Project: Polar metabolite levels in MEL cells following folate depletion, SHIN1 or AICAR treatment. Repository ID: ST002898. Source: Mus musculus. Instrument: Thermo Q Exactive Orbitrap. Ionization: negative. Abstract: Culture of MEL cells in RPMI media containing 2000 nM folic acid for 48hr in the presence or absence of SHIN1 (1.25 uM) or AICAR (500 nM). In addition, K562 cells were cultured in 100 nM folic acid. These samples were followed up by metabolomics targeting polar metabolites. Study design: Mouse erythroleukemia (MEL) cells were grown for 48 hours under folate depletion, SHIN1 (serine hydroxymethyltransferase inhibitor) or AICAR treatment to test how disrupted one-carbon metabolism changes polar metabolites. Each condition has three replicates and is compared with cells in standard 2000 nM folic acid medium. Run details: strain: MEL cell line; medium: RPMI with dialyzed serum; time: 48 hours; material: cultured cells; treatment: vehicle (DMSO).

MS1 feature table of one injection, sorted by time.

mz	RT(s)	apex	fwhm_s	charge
229.024	1076	9.8e4	17	-
76.200	1076	9.3e4	18	-
286.922	1076	9.1e4	21	-
163.015	1076	9.0e4	24	-
83.725	1076	8.7e4	20	-
100.219	1076	8.6e4	20	-
189.008	1076	7.7e4	24	-
746.745	1078	7.1e5	16	1
799.728	1078	5.2e5	13	1
905.693	1078	3.3e5	10	1
188.930	1078	3.2e5	13	-
759.410	1078	3.0e5	11	-
737.418	1078	2.7e5	10	-
830.051	1078	2.4e5	10	-
794.732	1078	2.4e5	14	-
266.928	1078	2.4e5	37	-
334.879	1078	2.2e5	23	-
122.963	1078	2.1e5	24	-
865.374	1078	2.0e5	14	-
694.266	1078	1.8e5	13	2
373.884	1078	1.8e5	20	-
641.282	1078	1.6e5	14	2
900.695	1078	1.6e5	10	-
621.286	1078	1.6e5	13	-
715.755	1078	1.5e5	7	-
914.026	1078	1.5e5	13	-
662.774	1078	1.5e5	14	-
514.818	1078	1.5e5	16	-
702.098	1078	1.4e5	7	-
909.709	1078	1.2e5	17	-
842.704	1078	1.2e5	14	-
986.660	1078	1.1e5	10	-
124.001	1078	1.1e5	30	-
708.757	1078	1.1e5	11	-
726.749	1079	7.7e5	14	1
145.983	1079	7.1e5	28	-
779.732	1079	6.5e5	11	1
832.713	1079	4.3e5	14	-
808.061	1079	2.8e5	11	-
323.905	1079	1.7e5	13	-
